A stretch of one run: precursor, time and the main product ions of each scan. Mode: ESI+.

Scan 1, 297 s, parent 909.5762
255.210[0.030]
351.304[0.160]
352.309[0.037]
355.263[0.273]
356.265[0.056]
367.298[0.047]
369.313[0.186]
370.317[0.038]
373.273[0.248]
374.276[0.055]
385.309[0.137]
386.312[0.034]
387.324[0.089]
447.255[1.000]
448.258[0.290]
449.267[0.244]
450.273[0.044]
465.265[0.560]
466.270[0.154]
467.278[0.174]
468.284[0.035]
483.277[0.034]
501.287[0.029]

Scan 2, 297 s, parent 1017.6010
253.193[0.022]
255.209[0.027]
351.305[0.056]
365.320[0.162]
366.323[0.043]
367.300[0.063]
369.315[0.076]
383.329[0.192]
384.333[0.043]
385.309[0.204]
386.314[0.059]
387.323[0.054]
401.339[0.101]
402.343[0.029]
403.320[0.026]
421.326[0.023]
438.357[0.090]
439.365[0.030]
443.314[0.047]
447.255[1.000]
448.259[0.296]
449.262[0.124]
450.273[0.027]
463.287[0.258]
464.291[0.069]
465.266[0.770]
466.269[0.221]
467.277[0.130]
468.282[0.027]
481.297[0.325]
482.299[0.086]
483.281[0.081]
501.285[0.096]
502.288[0.021]
518.312[0.049]
523.274[0.024]

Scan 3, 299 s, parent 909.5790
213.165[0.024]
255.213[0.038]
281.227[0.026]
349.291[0.022]
351.304[0.134]
352.309[0.030]
355.264[0.242]
356.261[0.062]
367.297[0.071]
368.301[0.020]
369.314[0.182]
370.316[0.039]
373.274[0.191]
374.277[0.042]
385.309[0.164]
386.319[0.035]
387.324[0.080]
407.238[0.077]
447.256[1.000]
448.259[0.282]
449.266[0.250]
450.266[0.042]
465.266[0.465]
466.269[0.153]
467.281[0.172]
468.291[0.038]
501.292[0.022]

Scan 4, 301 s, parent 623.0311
125.992[0.036]
287.947[0.041]
289.946[0.080]
290.929[0.047]
329.957[0.041]
331.953[0.118]
333.949[0.048]
351.961[0.090]
353.956[0.045]
393.971[0.233]
395.967[0.042]
413.978[0.132]
415.974[0.162]
455.984[0.189]
457.986[0.062]
475.992[0.224]
477.988[0.385]
478.980[0.051]
540.006[1.000]
541.009[0.124]
558.019[0.363]
559.021[0.039]
623.032[0.969]

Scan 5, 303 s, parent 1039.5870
365.318[0.099]
366.319[0.056]
383.329[0.108]
384.334[0.081]
401.344[0.086]
402.342[0.047]
425.301[0.376]
426.307[0.106]
427.317[0.091]
441.332[0.443]
442.337[0.116]
443.312[1.000]
444.317[0.264]
445.323[0.065]
447.254[0.067]
448.261[0.048]
459.345[0.156]
460.346[0.046]
461.317[0.047]
463.290[0.077]
464.291[0.064]
465.275[0.078]
466.271[0.048]
467.270[0.039]
481.294[0.117]
482.298[0.090]
483.292[0.069]
505.258[0.050]
523.269[0.495]
524.273[0.130]
525.278[0.059]
539.238[0.138]
539.299[0.136]
540.304[0.045]
557.245[0.071]
959.626[0.057]

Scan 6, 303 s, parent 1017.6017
255.211[0.026]
351.305[0.039]
365.319[0.149]
366.322[0.040]
367.300[0.062]
369.315[0.066]
383.330[0.194]
384.332[0.052]
385.309[0.190]
386.314[0.046]
387.323[0.040]
401.341[0.133]
402.343[0.038]
438.360[0.032]
447.256[1.000]
448.259[0.278]
449.262[0.118]
450.266[0.024]
463.287[0.245]
464.291[0.072]
465.266[0.749]
466.270[0.198]
467.275[0.113]
468.281[0.026]
481.298[0.300]
482.301[0.087]
483.279[0.091]
484.281[0.023]
501.288[0.086]
502.292[0.022]

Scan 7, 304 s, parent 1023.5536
351.304[0.151]
365.319[0.263]
366.324[0.127]
367.303[0.056]
369.314[0.215]
370.318[0.095]
383.331[0.353]
384.334[0.180]
385.314[0.111]
386.311[0.063]
387.323[0.108]
388.327[0.058]
401.340[0.231]
402.344[0.104]
425.301[0.384]
426.304[0.110]
427.316[0.086]
438.359[0.062]
443.313[1.000]
444.315[0.268]
445.327[0.059]
447.256[0.391]
448.260[0.314]
449.262[0.361]
450.266[0.125]
463.286[0.388]
464.290[0.189]
465.268[0.281]
466.269[0.243]
467.276[0.337]
468.280[0.100]
481.299[0.452]
482.300[0.230]
483.296[0.120]
523.268[0.416]
524.274[0.114]

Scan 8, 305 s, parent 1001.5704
255.210[0.020]
351.302[0.034]
367.296[0.065]
369.313[0.057]
385.308[0.176]
386.312[0.049]
387.322[0.034]
443.311[0.024]
447.255[1.000]
448.259[0.283]
449.262[0.106]
465.266[0.741]
466.269[0.192]
467.275[0.094]
483.277[0.067]
501.286[0.070]

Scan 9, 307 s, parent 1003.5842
255.210[0.021]
351.303[0.054]
367.298[0.079]
368.298[0.020]
369.313[0.071]
385.308[0.168]
386.312[0.042]
387.326[0.047]
443.314[0.021]
447.255[1.000]
448.259[0.297]
449.264[0.137]
450.267[0.037]
465.266[0.639]
466.269[0.196]
467.274[0.117]
468.277[0.030]
483.275[0.049]
501.289[0.061]

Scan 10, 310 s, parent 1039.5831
365.319[0.294]
366.323[0.159]
367.320[0.056]
383.330[0.360]
384.332[0.251]
385.320[0.074]
401.340[0.234]
402.343[0.156]
403.345[0.076]
425.302[0.411]
426.304[0.114]
427.317[0.124]
441.333[0.493]
442.336[0.170]
443.312[1.000]
444.315[0.288]
445.323[0.100]
447.257[0.046]
459.345[0.226]
460.343[0.076]
461.322[0.058]
463.285[0.242]
464.290[0.215]
465.281[0.156]
466.271[0.049]
481.296[0.331]
482.300[0.265]
483.298[0.200]
484.289[0.056]
505.261[0.050]
523.269[0.495]
524.271[0.148]
525.275[0.053]
539.300[0.165]
540.306[0.075]
959.626[0.047]

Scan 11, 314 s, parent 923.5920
253.195[0.057]
271.206[0.049]
335.276[0.054]
351.303[0.181]
352.307[0.041]
353.278[0.078]
365.318[0.176]
366.320[0.052]
367.300[0.040]
369.280[0.416]
370.284[0.090]
371.292[0.089]
383.328[0.206]
384.330[0.056]
385.310[0.157]
386.312[0.051]
387.289[0.331]
388.296[0.066]
401.337[0.080]
409.259[0.030]
445.282[0.028]
447.255[1.000]
448.259[0.287]
449.268[0.255]
450.276[0.051]
463.287[0.210]
464.292[0.072]
465.267[0.481]
466.266[0.141]
467.280[0.151]
468.283[0.044]
481.297[0.189]
482.301[0.065]
483.284[0.044]
501.314[0.084]
922.014[0.091]

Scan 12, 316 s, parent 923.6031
253.197[0.131]
255.207[0.172]
271.206[0.121]
281.229[0.138]
335.270[0.231]
351.304[0.292]
353.285[0.301]
355.257[0.220]
365.320[0.608]
366.320[0.194]
367.305[0.108]
369.280[0.509]
369.312[0.271]
370.286[0.177]
371.288[0.282]
373.271[0.292]
383.332[0.666]
384.332[0.237]
385.315[0.212]
387.289[0.358]
401.343[0.271]
409.261[0.135]
447.255[1.000]
448.259[0.235]
449.265[0.312]
450.272[0.121]
463.288[0.771]
464.292[0.231]
465.262[0.458]
466.266[0.208]
467.277[0.146]
481.296[0.534]
482.308[0.167]
501.307[0.135]
503.330[0.114]
922.012[0.325]

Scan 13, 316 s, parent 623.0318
155.108[0.121]
253.194[0.091]
255.210[0.228]
256.211[0.042]
269.936[0.038]
271.205[0.042]
273.224[0.050]
287.944[0.048]
289.941[0.083]
291.934[0.040]
309.954[0.038]
311.947[0.046]
329.958[0.064]
331.951[0.109]
349.966[0.048]
351.962[0.088]
353.948[0.049]
373.968[0.042]
393.970[0.236]
395.960[0.039]
409.310[0.310]
410.311[0.066]
413.974[0.132]
415.969[0.156]
416.961[0.057]
427.324[0.120]
455.987[0.182]
457.980[0.070]
475.996[0.215]
477.987[0.385]
478.985[0.051]
540.007[1.000]
541.009[0.109]
558.018[0.282]
559.015[0.051]
623.032[0.869]

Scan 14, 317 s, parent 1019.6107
351.305[0.137]
365.319[0.196]
366.321[0.088]
367.288[0.063]
369.311[0.186]
370.313[0.057]
383.328[0.406]
384.333[0.123]
385.307[0.135]
387.327[0.129]
401.340[0.206]
402.342[0.085]
427.323[0.054]
441.336[0.222]
443.312[0.073]
447.255[1.000]
448.259[0.311]
449.265[0.227]
450.263[0.084]
459.346[0.091]
461.275[0.075]
463.286[0.335]
464.292[0.093]
465.264[0.568]
466.272[0.169]
467.274[0.227]
468.274[0.058]
479.285[0.104]
481.296[0.380]
482.298[0.121]
501.291[0.091]
503.332[0.519]
504.343[0.288]
505.334[0.063]
505.356[0.059]
516.309[0.090]

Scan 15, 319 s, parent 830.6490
213.169[0.026]
227.180[0.029]
251.182[0.022]
253.196[0.065]
255.208[0.024]
271.207[0.061]
281.221[0.044]
293.225[0.033]
299.231[0.026]
335.271[0.746]
336.275[0.219]
353.283[1.000]
354.285[0.249]
355.293[0.027]
369.275[0.067]
371.294[0.675]
372.296[0.161]
373.298[0.029]
389.304[0.231]
390.308[0.043]
423.234[0.233]
424.237[0.064]
424.340[0.630]
425.248[0.026]
425.342[0.155]
426.350[0.022]
429.298[0.114]
443.305[0.025]

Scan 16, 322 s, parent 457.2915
109.099[0.081]
145.102[0.078]
147.105[0.049]
160.124[0.078]
171.119[0.056]
173.096[0.047]
173.133[0.117]
175.145[0.042]
185.128[0.054]
188.145[0.050]
195.108[0.044]
197.135[0.053]
199.145[0.081]
201.167[0.055]
209.126[0.053]
213.164[0.108]
223.151[0.053]
229.187[0.044]
230.163[0.043]
239.173[0.078]
241.185[0.049]
253.199[0.081]
255.214[0.123]
256.210[0.074]
271.206[0.052]
291.217[0.063]
311.201[0.048]
338.292[0.045]
345.241[0.050]
421.322[0.053]
439.309[0.134]
454.229[0.043]
455.188[0.047]
455.224[0.058]
455.279[0.084]
457.292[1.000]

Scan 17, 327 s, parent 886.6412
381.278[0.753]
382.282[0.204]
383.288[0.037]
399.288[1.000]
400.293[0.253]
401.296[0.042]
417.297[0.044]
452.335[0.753]
453.338[0.218]
454.343[0.039]
457.292[0.322]

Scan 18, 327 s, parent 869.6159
213.160[0.020]
253.195[0.028]
255.211[0.033]
281.226[0.035]
349.292[0.066]
367.298[0.071]
381.278[1.000]
382.281[0.237]
383.289[0.055]
385.309[0.078]
391.237[0.049]
399.288[0.837]
400.293[0.167]
401.300[0.045]
403.318[0.066]
437.190[0.085]
443.308[0.022]
452.338[0.204]
453.336[0.037]
457.294[0.034]

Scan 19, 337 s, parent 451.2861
95.084[0.271]
107.086[0.378]
121.100[0.192]
123.116[0.234]
131.087[0.225]
133.101[0.345]
135.116[0.422]
145.099[0.292]
147.116[0.593]
149.132[0.307]
159.114[0.268]
161.131[0.660]
173.133[0.243]
175.146[0.436]
185.133[0.192]
187.150[0.335]
189.165[0.551]
191.180[0.227]
199.148[0.308]
201.165[0.472]
213.164[0.376]
215.180[0.892]
216.181[0.281]
217.192[0.229]
227.178[0.320]
229.194[0.253]
253.197[0.370]
255.212[0.447]
257.226[0.311]
282.229[0.310]
311.253[0.383]
337.293[0.255]
351.301[0.203]
353.318[1.000]
354.326[0.255]
395.297[0.587]

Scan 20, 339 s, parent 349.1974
95.056[0.030]
95.082[0.033]
105.071[0.058]
107.076[0.039]
109.103[0.047]
117.064[0.044]
133.096[0.056]
143.085[0.029]
145.103[0.028]
155.081[0.040]
161.138[0.066]
173.120[0.047]
185.140[0.036]
199.150[0.075]
213.160[0.044]
215.177[0.058]
227.175[0.058]
234.025[0.033]
239.179[0.036]
243.208[0.062]
266.251[0.028]
268.225[0.030]
279.212[0.039]
312.959[0.030]
332.188[0.036]
349.196[1.000]

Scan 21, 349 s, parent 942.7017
155.106[0.097]
253.194[0.054]
255.210[0.181]
256.214[0.037]
271.205[0.076]
273.220[0.170]
274.225[0.035]
409.309[0.600]
410.312[0.188]
411.316[0.035]
423.324[0.022]
427.318[0.863]
428.322[0.258]
429.327[0.054]
445.329[0.065]
476.274[0.022]
480.361[0.367]
481.367[0.102]
482.367[0.021]
485.322[1.000]
486.327[0.031]

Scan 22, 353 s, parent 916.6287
104.104[0.049]
155.009[0.021]
184.074[0.155]
198.053[0.036]
216.060[0.059]
282.269[0.073]
313.273[0.997]
314.276[0.233]
315.276[0.032]
393.193[0.022]
393.242[0.111]
394.237[0.021]
415.311[0.022]
427.323[0.038]
436.282[0.251]
437.280[0.073]
454.291[1.000]
455.295[0.191]
456.300[0.043]
459.246[0.059]
478.332[0.033]
485.323[0.045]
496.254[0.022]
496.336[0.259]
497.346[0.053]
518.321[0.131]
519.320[0.034]

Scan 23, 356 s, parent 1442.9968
476.263[0.022]
496.344[0.124]
497.342[0.033]
516.327[0.021]
518.320[1.000]
519.325[0.235]
520.268[0.035]
520.325[0.054]
522.361[0.047]
981.654[0.020]

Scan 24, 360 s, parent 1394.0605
411.324[0.223]
412.328[0.066]
429.335[1.000]
430.338[0.291]
431.343[0.050]
447.346[0.033]
893.686[0.023]
911.699[0.067]
912.701[0.043]
929.708[0.215]
930.711[0.132]
931.716[0.042]

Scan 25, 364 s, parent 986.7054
104.106[0.136]
184.073[0.304]
339.288[0.045]
411.322[0.024]
443.309[0.040]
459.250[0.023]
487.338[0.051]
504.341[0.058]
505.346[0.020]
510.351[0.046]
518.316[0.087]
519.313[0.040]
522.353[1.000]
523.358[0.278]
524.297[0.026]
524.357[0.052]

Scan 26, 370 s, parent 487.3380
441.342[0.021]
453.297[0.026]
485.322[1.000]
487.337[0.812]

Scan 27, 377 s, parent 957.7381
104.104[0.048]
184.073[0.068]
253.196[0.048]
255.215[0.058]
341.304[0.395]
342.302[0.056]
395.291[0.059]
407.326[0.050]
409.318[0.051]
411.286[0.041]
411.324[0.106]
423.325[0.230]
424.330[0.054]
425.340[0.928]
426.257[0.051]
426.347[0.355]
427.317[0.057]
427.347[0.087]
429.345[0.080]
430.339[0.044]
441.334[0.136]
442.319[0.052]
443.349[1.000]
444.354[0.332]
445.351[0.067]
482.325[0.118]
482.370[0.056]
483.338[0.039]
496.368[0.198]
497.338[0.059]
499.302[0.037]
499.346[0.052]
501.352[0.092]
502.359[0.040]
508.381[0.050]
518.344[0.035]

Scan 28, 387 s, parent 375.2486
105.072[0.060]
109.102[0.091]
119.090[0.069]
121.081[0.060]
135.116[0.076]
143.086[0.060]
147.070[0.063]
147.117[0.085]
167.028[0.055]
171.077[0.070]
177.087[0.055]
183.104[0.060]
187.148[0.078]
245.077[0.056]
250.131[0.063]
252.152[0.055]
271.086[0.058]
289.141[0.055]
307.164[0.072]
373.191[0.071]
373.230[0.158]
375.247[1.000]

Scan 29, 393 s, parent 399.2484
95.086[0.134]
98.978[0.050]
107.046[0.080]
121.098[0.125]
143.013[0.053]
145.091[0.061]
149.130[0.048]
155.086[0.067]
160.117[0.049]
161.136[0.058]
171.115[0.064]
176.145[0.053]
185.128[0.049]
187.124[0.052]
189.128[0.058]
200.144[0.061]
215.181[0.066]
225.128[0.086]
235.176[0.050]
239.176[0.055]
250.178[0.048]
251.180[0.051]
252.178[0.073]
255.211[0.066]
269.223[0.066]
272.223[0.052]
281.225[0.066]
299.227[0.050]
335.165[0.063]
339.256[0.052]
351.307[0.061]
363.302[0.085]
369.318[0.052]
397.235[0.063]
399.251[1.000]

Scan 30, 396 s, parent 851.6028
351.307[0.024]
375.251[0.103]
376.252[0.042]
399.254[0.038]
400.220[0.021]
443.306[0.021]
449.273[0.035]
497.285[0.027]
497.322[0.032]
499.338[1.000]
500.341[0.280]
501.271[0.023]
501.312[0.028]
501.351[0.106]
502.360[0.030]

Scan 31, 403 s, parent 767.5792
351.249[1.000]
352.254[0.184]
353.258[0.027]
437.305[0.021]
439.317[0.629]
440.320[0.180]
441.329[0.033]
457.327[0.107]
458.328[0.025]

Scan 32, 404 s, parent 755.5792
339.250[0.484]
340.253[0.091]
351.156[0.030]
351.248[1.000]
352.255[0.198]
353.256[0.024]
425.301[0.034]
427.317[0.812]
428.321[0.239]
429.323[0.026]
439.317[0.526]
440.321[0.163]
441.327[0.024]
445.332[0.170]
446.331[0.061]
457.328[0.093]
458.325[0.033]

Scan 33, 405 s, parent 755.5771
184.071[0.027]
339.249[0.208]
340.251[0.056]
351.248[1.000]
352.251[0.189]
353.254[0.029]
425.265[0.077]
426.268[0.022]
427.315[0.744]
428.322[0.202]
429.328[0.030]
439.318[0.194]
440.317[0.054]
445.329[0.199]
446.336[0.042]
457.328[0.033]

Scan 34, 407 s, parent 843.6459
425.264[1.000]
426.268[0.321]
427.315[0.767]
428.319[0.230]
429.323[0.036]
439.315[0.778]
440.318[0.209]
441.319[0.046]
445.324[0.191]
446.334[0.030]
457.327[0.158]
458.330[0.038]
487.336[0.045]

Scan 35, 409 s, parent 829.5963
184.075[0.029]
425.265[1.000]
426.268[0.264]
427.318[0.303]
428.321[0.063]
445.328[0.073]

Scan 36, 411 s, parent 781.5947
351.304[0.027]
377.265[1.000]
378.269[0.237]
379.272[0.028]
401.264[0.034]
427.317[0.270]
428.321[0.075]
445.330[0.057]

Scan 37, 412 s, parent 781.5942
377.264[1.000]
378.267[0.228]
379.271[0.032]
427.316[0.278]
428.320[0.074]
445.328[0.056]

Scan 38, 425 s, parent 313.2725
95.084[0.265]
96.091[0.080]
99.054[0.051]
102.045[0.054]
103.078[0.062]
107.085[0.094]
109.094[0.176]
111.071[0.065]
121.109[0.061]
123.113[0.060]
128.054[0.052]
131.105[0.058]
135.111[0.069]
136.114[0.049]
139.117[0.060]
145.092[0.049]
149.137[0.059]
155.092[0.062]
157.104[0.069]
167.143[0.085]
177.159[0.055]
185.132[0.050]
239.222[0.052]
239.246[0.074]
257.241[0.308]
273.138[0.086]
313.269[1.000]

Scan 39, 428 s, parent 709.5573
351.248[0.033]
353.264[1.000]
354.268[0.179]
355.268[0.026]
377.264[0.078]
378.332[0.031]
379.280[0.829]
380.284[0.199]
381.285[0.023]

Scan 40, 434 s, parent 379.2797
111.082[0.021]
123.079[0.043]
157.105[0.029]
175.014[0.024]
184.078[0.034]
187.149[0.018]
188.110[0.019]
197.131[0.022]
209.133[0.021]
211.145[0.043]
213.171[0.021]
223.140[0.030]
250.178[0.020]
283.083[0.018]
295.204[0.025]
317.257[0.023]
319.121[0.022]
339.223[0.034]
341.209[0.020]
364.298[0.022]
365.241[0.018]
377.260[0.115]
379.282[1.000]

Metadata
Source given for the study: animalia
Mass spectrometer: maXis
Preparation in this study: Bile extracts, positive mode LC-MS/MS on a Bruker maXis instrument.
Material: bile
Method: positive mode LC-MS/MS, maXis
Data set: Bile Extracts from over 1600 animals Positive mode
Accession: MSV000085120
